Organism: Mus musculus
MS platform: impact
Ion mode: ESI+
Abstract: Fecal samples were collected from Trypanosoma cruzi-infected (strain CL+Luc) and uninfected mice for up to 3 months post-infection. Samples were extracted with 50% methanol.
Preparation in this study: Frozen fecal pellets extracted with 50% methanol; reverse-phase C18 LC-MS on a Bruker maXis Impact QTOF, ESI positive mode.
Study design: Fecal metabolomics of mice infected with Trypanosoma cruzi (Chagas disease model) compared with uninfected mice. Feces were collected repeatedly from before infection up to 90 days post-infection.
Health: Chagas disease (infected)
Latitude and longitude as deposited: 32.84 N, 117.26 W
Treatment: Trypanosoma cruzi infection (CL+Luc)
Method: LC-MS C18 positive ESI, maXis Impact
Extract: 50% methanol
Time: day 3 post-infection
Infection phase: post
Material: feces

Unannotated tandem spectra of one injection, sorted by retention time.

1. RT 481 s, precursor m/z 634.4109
(87.051 7)
(103.045 24)
(115.081 9)
(117.097 44)
(157.107 11)
(157.129 8)
(175.139 21)
(179.102 9)
(186.131 9)
(233.176 7)
(259.118 8)
(313.201 11)
(317.157 8)
(331.216 10)
(375.198 24)
(389.258 16)
(433.240 27)
(447.295 7)
(491.284 21)
(505.339 7)
(549.325 17)
(598.392 8)
(605.405 24)
(605.908 19)
(607.360 15)
(631.432 13)
(632.414 7)
(634.412 1000)

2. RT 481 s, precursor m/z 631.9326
(87.052 305)
(99.088 261)
(103.045 427)
(117.097 927)
(157.125 246)
(161.087 415)
(175.137 775)
(186.128 400)
(233.181 254)
(291.219 254)
(313.196 239)
(353.235 244)
(357.188 290)
(371.252 271)
(375.203 485)
(389.251 668)
(433.239 585)
(447.299 412)
(491.275 434)
(549.328 610)
(605.412 980)
(605.916 527)
(607.364 551)
(627.916 298)
(628.425 1000)
(628.923 544)
(629.398 307)
(629.429 346)

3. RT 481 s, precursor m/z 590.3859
(103.082 29)
(117.099 57)
(131.076 65)
(313.199 32)
(411.370 26)
(429.287 34)
(554.374 424)
(554.872 224)
(555.383 89)
(587.431 33)
(590.386 1000)

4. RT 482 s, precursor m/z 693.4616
(99.090 64)
(115.082 62)
(117.096 119)
(131.076 197)
(175.139 54)
(189.123 44)
(233.183 48)
(282.287 45)
(389.253 43)
(565.325 44)
(636.083 43)
(656.422 174)
(656.931 72)
(657.425 51)
(667.436 41)
(689.931 58)
(690.438 169)
(691.457 257)
(693.460 1000)

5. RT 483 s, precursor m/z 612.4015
(87.052 14)
(99.087 18)
(117.060 17)
(117.097 57)
(131.074 11)
(175.137 36)
(186.131 11)
(233.180 27)
(331.174 12)
(389.216 26)
(447.282 24)
(505.303 20)
(506.300 10)
(552.375 11)
(563.347 19)
(576.379 10)
(576.887 12)
(583.393 32)
(583.898 35)
(584.398 15)
(585.399 10)
(609.367 10)
(610.722 10)
(612.398 1000)

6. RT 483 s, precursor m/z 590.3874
(87.052 47)
(117.098 57)
(131.077 78)
(554.376 399)
(554.873 239)
(555.381 100)
(587.415 42)
(588.034 43)
(590.384 1000)

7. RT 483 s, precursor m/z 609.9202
(87.052 228)
(99.088 177)
(108.092 224)
(117.059 250)
(117.097 653)
(157.109 450)
(175.139 472)
(233.177 470)
(255.160 186)
(313.207 226)
(314.203 206)
(389.218 537)
(390.227 179)
(447.264 515)
(505.300 264)
(563.328 177)
(576.393 302)
(576.900 235)
(583.396 1000)
(583.899 389)
(606.414 342)
(606.723 356)
(606.908 318)
(607.060 286)
(607.394 289)

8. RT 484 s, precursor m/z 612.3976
(59.059 6)
(109.108 6)
(115.081 10)
(117.062 12)
(117.097 45)
(175.139 17)
(233.176 10)
(255.160 8)
(313.201 13)
(331.171 6)
(371.202 6)
(371.256 9)
(389.213 18)
(389.252 12)
(390.257 6)
(447.266 23)
(448.259 10)
(484.366 8)
(505.302 18)
(505.335 15)
(563.342 21)
(576.387 12)
(583.396 55)
(583.895 40)
(584.400 12)
(584.899 7)
(612.398 1000)

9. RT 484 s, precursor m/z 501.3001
(499.343 1000)
(501.299 912)

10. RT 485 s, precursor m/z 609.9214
(117.061 310)
(117.098 727)
(175.139 459)
(233.178 343)
(255.157 169)
(313.201 291)
(326.223 210)
(331.177 234)
(331.208 210)
(389.215 377)
(389.262 131)
(390.223 138)
(447.261 451)
(505.298 405)
(545.370 134)
(563.340 360)
(564.342 176)
(583.394 1000)
(583.897 553)
(584.401 136)
(606.407 344)
(606.914 368)
(607.346 167)
(607.402 157)

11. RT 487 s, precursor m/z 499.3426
(497.357 202)
(499.341 1000)

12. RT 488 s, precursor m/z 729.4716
(81.038 14)
(87.053 20)
(99.087 22)
(103.046 15)
(115.081 20)
(117.096 43)
(131.074 12)
(157.109 35)
(158.078 13)
(175.138 58)
(177.124 13)
(186.130 22)
(233.179 27)
(313.199 18)
(331.213 16)
(333.151 13)
(371.249 14)
(389.256 22)
(391.201 21)
(447.292 26)
(449.239 16)
(505.332 12)
(507.276 18)
(565.321 24)
(603.404 13)
(623.365 23)
(681.400 27)
(729.471 1000)

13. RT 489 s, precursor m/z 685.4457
(87.051 7)
(99.088 14)
(103.046 12)
(117.096 43)
(157.110 21)
(157.128 19)
(175.137 33)
(186.129 16)
(205.109 9)
(233.179 14)
(303.146 7)
(313.205 10)
(331.212 8)
(361.184 14)
(389.256 16)
(419.228 14)
(429.287 8)
(447.297 12)
(477.268 12)
(535.310 21)
(536.320 6)
(593.346 13)
(651.401 17)
(652.398 7)
(656.437 16)
(656.945 13)
(661.448 8)
(685.445 1000)

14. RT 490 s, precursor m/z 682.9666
(87.051 302)
(99.087 186)
(103.047 515)
(108.092 228)
(115.080 282)
(117.098 1000)
(147.073 174)
(157.109 331)
(157.126 218)
(175.139 846)
(205.111 215)
(215.152 251)
(233.178 509)
(291.219 234)
(313.199 216)
(331.216 259)
(361.187 397)
(371.241 230)
(389.251 441)
(419.231 448)
(447.296 332)
(477.272 394)
(535.305 335)
(593.355 333)
(651.388 278)
(656.442 361)
(656.947 367)
(679.455 390)

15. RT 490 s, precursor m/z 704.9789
(87.051 186)
(99.088 200)
(103.047 261)
(108.091 184)
(117.098 1000)
(157.112 263)
(157.128 274)
(175.137 668)
(186.131 239)
(215.154 156)
(233.178 262)
(313.202 184)
(331.212 177)
(371.243 213)
(389.254 390)
(405.208 306)
(447.294 227)
(463.254 276)
(521.296 326)
(522.295 144)
(563.378 159)
(579.334 424)
(637.380 349)
(678.465 230)
(678.964 276)
(695.418 402)
(701.473 804)
(701.976 429)

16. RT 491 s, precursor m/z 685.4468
(87.050 7)
(99.086 14)
(103.046 15)
(115.082 7)
(117.096 48)
(157.109 21)
(175.137 40)
(186.130 12)
(205.111 10)
(233.181 14)
(255.162 11)
(303.143 9)
(313.200 19)
(331.213 12)
(361.187 20)
(389.256 16)
(419.225 17)
(447.298 15)
(477.271 14)
(505.335 8)
(535.312 14)
(593.352 20)
(594.359 7)
(651.398 24)
(656.442 16)
(656.945 15)
(657.438 7)
(685.446 1000)

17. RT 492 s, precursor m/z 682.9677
(99.086 196)
(103.045 253)
(108.093 220)
(115.082 302)
(117.097 910)
(147.071 155)
(175.136 380)
(186.127 198)
(233.179 320)
(303.141 257)
(313.206 166)
(361.184 496)
(389.258 180)
(419.225 393)
(447.297 215)
(477.273 329)
(535.315 203)
(536.314 165)
(593.342 301)
(651.396 379)
(656.453 262)
(656.941 156)
(678.952 156)
(679.460 1000)
(679.969 308)
(680.433 280)
(680.469 237)
(681.413 194)

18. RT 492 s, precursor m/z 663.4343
(99.088 13)
(103.045 31)
(108.091 12)
(115.081 10)
(117.097 37)
(157.127 14)
(161.085 8)
(175.138 28)
(186.127 18)
(233.178 27)
(255.160 8)
(313.201 14)
(331.216 11)
(375.197 24)
(389.250 21)
(433.244 27)
(447.298 19)
(491.287 24)
(549.319 15)
(550.335 7)
(607.367 20)
(608.376 10)
(627.411 8)
(634.426 17)
(634.930 11)
(638.491 8)
(661.450 21)
(663.432 1000)

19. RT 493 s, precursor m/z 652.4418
(103.046 905)
(115.079 341)
(117.098 676)
(157.126 353)
(161.083 226)
(175.139 656)
(233.177 404)
(299.150 278)
(331.221 255)
(371.245 241)
(375.203 610)
(433.240 1000)
(434.244 298)
(491.283 416)
(492.278 218)
(549.337 521)
(596.059 255)
(607.367 513)
(648.908 553)
(649.418 713)
(650.062 266)
(650.409 361)

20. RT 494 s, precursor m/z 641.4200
(108.096 12)
(115.082 12)
(117.096 45)
(157.105 12)
(157.126 20)
(175.137 39)
(233.178 23)
(313.201 19)
(331.173 23)
(389.216 12)
(389.256 21)
(447.257 22)
(505.301 26)
(542.261 13)
(563.338 18)
(564.350 15)
(581.387 21)
(581.717 19)
(612.419 47)
(612.915 18)
(613.416 13)
(621.382 17)
(639.403 14)
(641.418 1000)

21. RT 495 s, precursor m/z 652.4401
(87.052 298)
(99.086 321)
(103.045 453)
(117.098 567)
(157.128 326)
(175.138 561)
(233.175 271)
(389.258 232)
(433.246 414)
(434.248 210)
(491.280 387)
(549.320 218)
(596.058 459)
(607.372 467)
(648.911 379)
(649.407 1000)
(649.926 486)
(650.079 318)
(650.425 420)

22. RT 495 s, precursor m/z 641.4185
(87.050 10)
(99.088 14)
(117.060 17)
(117.097 47)
(157.106 10)
(157.128 12)
(175.138 36)
(186.128 16)
(215.161 9)
(233.178 11)
(255.161 14)
(313.206 13)
(331.213 8)
(371.245 10)
(389.216 24)
(447.261 30)
(448.266 7)
(460.814 7)
(503.317 7)
(505.303 23)
(563.347 26)
(582.055 9)
(583.397 11)
(612.418 61)
(612.917 46)
(613.418 20)
(621.383 24)
(641.419 1000)

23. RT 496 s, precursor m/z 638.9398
(87.052 250)
(99.090 239)
(108.093 314)
(115.083 208)
(117.063 302)
(117.099 886)
(157.128 345)
(175.138 800)
(233.175 272)
(313.198 264)
(331.177 191)
(331.216 285)
(389.216 451)
(389.258 443)
(390.215 191)
(447.260 459)
(447.291 461)
(505.309 335)
(563.342 362)
(612.419 1000)
(612.913 638)
(613.922 262)
(621.388 406)
(622.387 191)
(635.430 705)
(635.736 306)
(635.934 293)
(636.071 239)

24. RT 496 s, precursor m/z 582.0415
(89.067 71)
(117.097 167)
(157.106 50)
(175.139 89)
(313.204 51)
(331.210 51)
(371.241 65)
(389.256 83)
(447.295 164)
(448.289 55)
(461.278 77)
(482.271 55)
(484.298 51)
(505.337 71)
(519.316 70)
(539.300 54)
(563.372 48)
(579.358 76)
(582.045 1000)

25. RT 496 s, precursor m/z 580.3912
(115.083 420)
(117.097 976)
(166.096 392)
(175.136 914)
(313.201 841)
(331.212 522)
(389.253 1000)
(447.298 596)
(461.274 331)
(481.267 351)
(503.320 355)
(505.331 841)
(539.309 425)
(563.376 653)
(577.357 567)

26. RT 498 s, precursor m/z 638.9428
(87.050 261)
(99.088 265)
(115.083 361)
(117.061 503)
(117.097 1000)
(157.128 651)
(175.103 269)
(175.138 539)
(313.202 259)
(337.026 248)
(389.214 393)
(389.251 307)
(393.090 428)
(447.260 395)
(505.298 697)
(505.341 376)
(525.190 478)
(563.335 253)
(581.249 873)
(612.416 772)
(612.912 727)
(613.419 311)
(621.383 411)
(635.431 915)
(635.933 635)
(636.075 311)
(636.407 278)
(637.315 313)

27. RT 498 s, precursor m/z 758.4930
(87.051 11)
(99.087 18)
(103.046 18)
(108.091 11)
(115.082 12)
(117.097 49)
(157.109 28)
(175.138 49)
(186.128 28)
(215.151 14)
(233.179 29)
(313.201 15)
(331.214 16)
(371.244 12)
(389.252 29)
(391.196 23)
(447.294 28)
(449.237 22)
(485.368 12)
(505.338 20)
(507.282 12)
(565.327 20)
(623.367 17)
(681.403 31)
(682.403 11)
(713.954 15)
(739.450 31)
(758.494 1000)

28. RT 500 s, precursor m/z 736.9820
(87.051 17)
(99.088 27)
(103.046 26)
(115.081 18)
(117.097 69)
(157.108 19)
(157.125 23)
(175.137 45)
(186.129 19)
(233.179 22)
(313.201 21)
(331.214 19)
(347.164 16)
(371.247 12)
(389.251 25)
(405.218 16)
(447.292 27)
(448.299 11)
(463.250 23)
(505.338 22)
(521.296 18)
(579.339 26)
(580.340 14)
(637.376 18)
(695.422 32)
(707.471 15)
(735.477 30)
(736.981 1000)

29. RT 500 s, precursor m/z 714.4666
(87.052 11)
(99.088 13)
(103.045 21)
(115.083 17)
(117.097 49)
(157.109 22)
(157.127 16)
(175.138 37)
(186.130 20)
(205.112 14)
(233.180 25)
(255.161 12)
(313.199 13)
(331.212 16)
(361.183 13)
(371.247 11)
(389.256 29)
(419.229 26)
(447.296 20)
(477.268 19)
(535.306 23)
(563.371 9)
(593.356 18)
(651.393 24)
(685.472 16)
(709.436 27)
(710.436 13)
(714.466 1000)

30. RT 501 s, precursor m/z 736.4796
(81.039 15)
(99.086 13)
(103.047 23)
(117.096 69)
(157.109 34)
(165.089 12)
(175.138 46)
(186.130 35)
(233.178 26)
(255.162 12)
(313.204 23)
(331.213 19)
(347.172 18)
(389.253 29)
(390.259 15)
(405.218 17)
(447.292 19)
(463.252 23)
(505.338 17)
(521.297 28)
(563.380 16)
(579.332 23)
(621.411 10)
(637.375 29)
(695.420 22)
(707.473 19)
(707.987 9)
(736.479 1000)

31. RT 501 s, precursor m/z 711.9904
(99.087 285)
(103.045 498)
(115.080 282)
(117.097 1000)
(147.070 244)
(157.110 380)
(157.127 459)
(175.137 869)
(186.129 476)
(205.111 195)
(215.167 179)
(233.179 430)
(306.281 206)
(313.202 362)
(361.184 319)
(389.255 366)
(419.224 217)
(447.288 176)
(477.271 381)
(535.313 394)
(536.314 189)
(593.348 295)
(651.392 348)
(685.969 235)
(708.462 344)
(708.972 205)
(709.439 496)
(710.438 201)

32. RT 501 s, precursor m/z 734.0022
(87.051 194)
(99.086 311)
(103.046 215)
(115.081 497)
(117.098 1000)
(157.126 337)
(163.105 175)
(175.138 998)
(186.130 494)
(191.097 274)
(233.178 355)
(291.219 214)
(347.168 165)
(389.253 260)
(405.215 255)
(447.292 244)
(463.260 215)
(563.382 186)
(579.332 192)
(580.327 158)
(637.373 233)
(638.379 262)
(695.422 258)
(707.988 200)
(729.997 253)
(730.491 882)
(730.995 387)
(731.507 169)

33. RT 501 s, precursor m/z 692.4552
(87.050 16)
(99.083 12)
(103.045 14)
(108.093 25)
(115.082 14)
(117.096 53)
(157.127 20)
(175.138 41)
(179.104 11)
(186.130 17)
(233.178 18)
(313.202 19)
(331.213 10)
(375.199 11)
(389.259 21)
(429.286 13)
(433.242 19)
(447.297 18)
(491.283 16)
(549.328 26)
(603.415 10)
(607.381 35)
(663.455 11)
(663.953 11)
(665.411 23)
(689.447 20)
(689.777 14)
(692.453 1000)

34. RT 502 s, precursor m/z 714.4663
(99.088 11)
(103.046 20)
(115.081 14)
(117.097 37)
(157.110 18)
(157.126 19)
(172.095 10)
(175.138 22)
(177.123 10)
(186.130 13)
(233.178 16)
(313.201 15)
(331.210 15)
(361.186 16)
(389.253 34)
(419.229 24)
(429.286 10)
(447.298 17)
(477.267 27)
(505.340 13)
(535.310 27)
(593.354 20)
(594.355 12)
(651.393 23)
(685.465 12)
(685.967 12)
(709.442 25)
(714.465 1000)

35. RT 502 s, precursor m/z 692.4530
(87.050 11)
(99.087 9)
(103.045 30)
(108.094 11)
(117.096 46)
(118.101 9)
(157.105 13)
(157.127 10)
(161.087 10)
(175.137 24)
(179.104 9)
(186.130 26)
(233.178 13)
(313.204 14)
(331.212 18)
(375.202 19)
(389.258 29)
(433.246 24)
(447.295 10)
(491.287 22)
(505.337 14)
(549.325 13)
(607.359 14)
(663.441 9)
(665.408 24)
(666.407 10)
(689.452 10)
(692.453 1000)

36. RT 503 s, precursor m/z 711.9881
(87.051 290)
(99.088 229)
(103.046 312)
(115.082 289)
(117.097 1000)
(157.126 536)
(175.138 771)
(186.130 229)
(205.111 223)
(215.146 230)
(233.178 495)
(313.205 304)
(331.209 184)
(361.184 276)
(389.256 354)
(419.232 380)
(447.294 222)
(477.268 465)
(535.312 283)
(593.352 296)
(651.398 300)
(685.458 189)
(708.480 375)
(708.789 358)
(708.987 287)
(709.128 460)
(709.445 496)
(709.801 225)

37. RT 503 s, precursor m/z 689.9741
(99.087 195)
(103.045 345)
(115.082 248)
(117.098 1000)
(157.110 569)
(161.088 321)
(175.138 710)
(186.129 397)
(215.150 215)
(233.177 765)
(313.203 302)
(331.212 178)
(375.203 387)
(389.250 364)
(433.241 408)
(447.292 369)
(448.307 193)
(491.282 429)
(505.333 239)
(549.326 212)
(563.384 172)
(607.370 340)
(663.402 214)
(663.450 403)
(663.951 404)
(665.412 572)
(686.453 176)
(686.956 175)

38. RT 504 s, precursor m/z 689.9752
(81.037 257)
(99.088 418)
(103.046 627)
(108.092 254)
(115.082 511)
(117.097 759)
(133.090 306)
(157.126 396)
(175.138 1000)
(186.129 409)
(233.180 422)
(291.219 230)
(317.165 262)
(331.212 337)
(375.201 386)
(376.209 226)
(389.254 448)
(433.242 490)
(447.293 415)
(448.305 265)
(491.285 456)
(549.331 340)
(607.370 425)
(663.445 443)
(663.960 274)
(665.407 448)
(686.459 362)
(686.968 283)

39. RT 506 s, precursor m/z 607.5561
(109.108 124)
(117.097 129)
(121.107 134)
(123.123 99)
(135.123 169)
(137.139 92)
(149.138 145)
(157.126 70)
(163.154 83)
(175.139 130)
(179.183 84)
(189.165 108)
(191.185 79)
(203.183 159)
(205.202 102)
(215.184 81)
(217.198 109)
(219.217 76)
(233.233 73)
(243.214 77)
(257.230 151)
(259.244 74)
(285.262 103)
(299.277 94)
(369.355 1000)
(370.359 407)
(389.253 78)
(505.333 82)

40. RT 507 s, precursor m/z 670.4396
(81.039 11)
(99.085 13)
(115.082 10)
(117.061 17)
(117.098 47)
(157.108 11)
(157.129 13)
(175.138 25)
(186.128 13)
(233.179 17)
(255.159 11)
(313.165 12)
(313.200 21)
(371.216 11)
(389.216 31)
(389.254 30)
(447.256 30)
(447.292 24)
(448.264 14)
(505.306 27)
(506.304 16)
(563.341 26)
(610.079 11)
(621.387 27)
(641.433 47)
(641.935 25)
(642.441 11)
(670.440 1000)

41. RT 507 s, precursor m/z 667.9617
(87.052 178)
(108.092 211)
(117.060 442)
(117.097 609)
(157.106 189)
(157.128 168)
(175.138 686)
(186.130 253)
(233.178 221)
(255.161 125)
(313.200 185)
(389.218 349)
(389.251 213)
(447.261 333)
(447.299 271)
(448.262 154)
(505.298 302)
(563.340 325)
(621.391 175)
(641.434 448)
(641.940 247)
(664.452 224)
(664.766 899)
(664.930 156)
(665.100 1000)
(665.433 664)
(665.763 612)
(666.105 130)

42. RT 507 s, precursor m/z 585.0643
(89.067 387)
(103.047 322)
(117.098 891)
(133.092 828)
(175.138 719)
(233.178 525)
(313.202 1000)
(371.242 391)
(389.250 909)
(393.216 275)
(433.270 319)
(437.240 453)
(447.294 763)
(462.272 372)
(491.304 403)
(495.281 453)
(505.332 897)
(549.347 387)
(553.320 531)
(567.337 306)
(582.377 703)
(583.396 400)

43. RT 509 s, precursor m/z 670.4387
(81.038 9)
(87.052 11)
(99.088 13)
(115.081 14)
(117.059 26)
(117.097 39)
(157.109 12)
(157.127 11)
(175.138 19)
(186.129 12)
(233.180 10)
(255.162 10)
(313.201 25)
(331.173 11)
(331.209 10)
(371.240 10)
(389.218 25)
(389.250 34)
(447.258 31)
(505.303 21)
(506.336 8)
(563.346 25)
(621.382 36)
(641.433 32)
(641.941 28)
(642.439 9)
(668.393 9)
(670.440 1000)

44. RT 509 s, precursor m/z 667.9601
(99.088 165)
(117.061 199)
(117.097 350)
(157.127 156)
(175.097 96)
(175.137 236)
(233.180 154)
(313.200 117)
(331.213 126)
(389.220 125)
(389.253 178)
(447.256 198)
(505.301 173)
(505.333 134)
(506.302 122)
(563.338 100)
(610.405 125)
(621.383 193)
(641.437 256)
(641.940 156)
(642.435 93)
(664.456 215)
(664.762 857)
(664.951 141)
(665.099 1000)
(665.435 605)
(665.767 282)
(666.112 120)

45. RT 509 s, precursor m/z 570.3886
(81.041 214)
(115.083 238)
(117.097 471)
(133.093 312)
(157.129 386)
(162.913 278)
(177.117 262)
(233.181 333)
(313.207 365)
(331.212 397)
(371.242 651)
(389.256 1000)
(390.855 257)
(393.213 561)
(411.248 233)
(429.283 299)
(447.300 751)
(469.295 294)
(498.314 399)
(498.821 212)
(505.328 392)
(509.291 265)
(563.379 339)
(567.356 619)
(567.868 291)
(568.340 341)

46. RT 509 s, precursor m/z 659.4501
(87.051 562)
(99.088 438)
(108.091 386)
(115.083 444)
(117.062 988)
(117.096 769)
(133.093 639)
(144.085 312)
(175.139 818)
(233.177 404)
(255.158 281)
(371.204 299)
(375.234 352)
(389.218 497)
(389.252 435)
(429.284 281)
(435.256 302)
(447.262 1000)
(491.319 306)
(505.302 969)
(549.365 549)
(563.340 633)
(605.400 287)
(605.741 290)
(621.388 528)
(622.387 327)
(656.434 441)
(659.444 370)

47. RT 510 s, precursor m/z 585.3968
(115.080 693)
(117.098 1000)
(166.098 421)
(175.136 465)
(255.159 500)
(331.217 614)
(389.253 899)
(390.259 338)
(433.257 592)
(437.237 404)
(447.294 812)
(462.284 557)
(495.283 781)
(505.336 838)
(553.331 399)
(563.371 649)
(582.363 513)
(582.878 566)

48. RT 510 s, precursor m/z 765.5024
(81.040 16)
(87.051 18)
(99.087 28)
(103.046 37)
(115.081 29)
(117.097 76)
(157.108 37)
(157.127 23)
(175.137 46)
(186.129 43)
(215.150 21)
(233.178 37)
(313.204 23)
(331.213 23)
(347.170 20)
(389.251 37)
(405.210 23)
(447.298 29)
(463.252 24)
(505.334 24)
(521.291 14)
(579.338 20)
(637.376 29)
(695.418 31)
(696.426 14)
(753.465 34)
(754.469 13)
(765.499 1000)

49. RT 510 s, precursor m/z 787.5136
(87.052 17)
(99.087 30)
(103.045 19)
(117.096 69)
(157.108 42)
(157.125 28)
(158.078 21)
(175.138 70)
(177.119 20)
(186.131 32)
(215.149 29)
(233.178 34)
(255.165 16)
(331.207 22)
(333.153 18)
(389.253 52)
(391.200 18)
(447.295 41)
(448.300 17)
(449.241 21)
(505.335 20)
(507.272 17)
(563.372 18)
(565.317 31)
(623.363 18)
(681.404 20)
(739.449 41)
(787.513 1000)

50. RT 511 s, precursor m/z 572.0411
(81.039 45)
(99.087 37)
(117.098 80)
(133.090 76)
(157.128 45)
(175.139 86)
(177.120 35)
(313.204 71)
(331.216 104)
(371.243 35)
(389.259 85)
(429.282 36)
(440.264 62)
(447.293 60)
(469.293 83)
(505.336 144)
(509.298 48)
(527.340 45)
(567.336 72)
(569.345 45)
(572.039 1000)

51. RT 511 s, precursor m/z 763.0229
(87.051 164)
(99.086 234)
(103.045 329)
(108.092 307)
(115.081 299)
(117.097 1000)
(157.112 224)
(157.126 328)
(175.139 801)
(176.143 205)
(186.128 376)
(233.179 558)
(255.159 158)
(313.203 186)
(331.217 159)
(389.250 241)
(405.213 164)
(447.295 304)
(463.252 229)
(521.298 203)
(579.346 263)
(637.372 206)
(695.422 330)
(736.493 183)
(753.457 329)
(754.468 156)
(759.516 255)
(760.011 315)
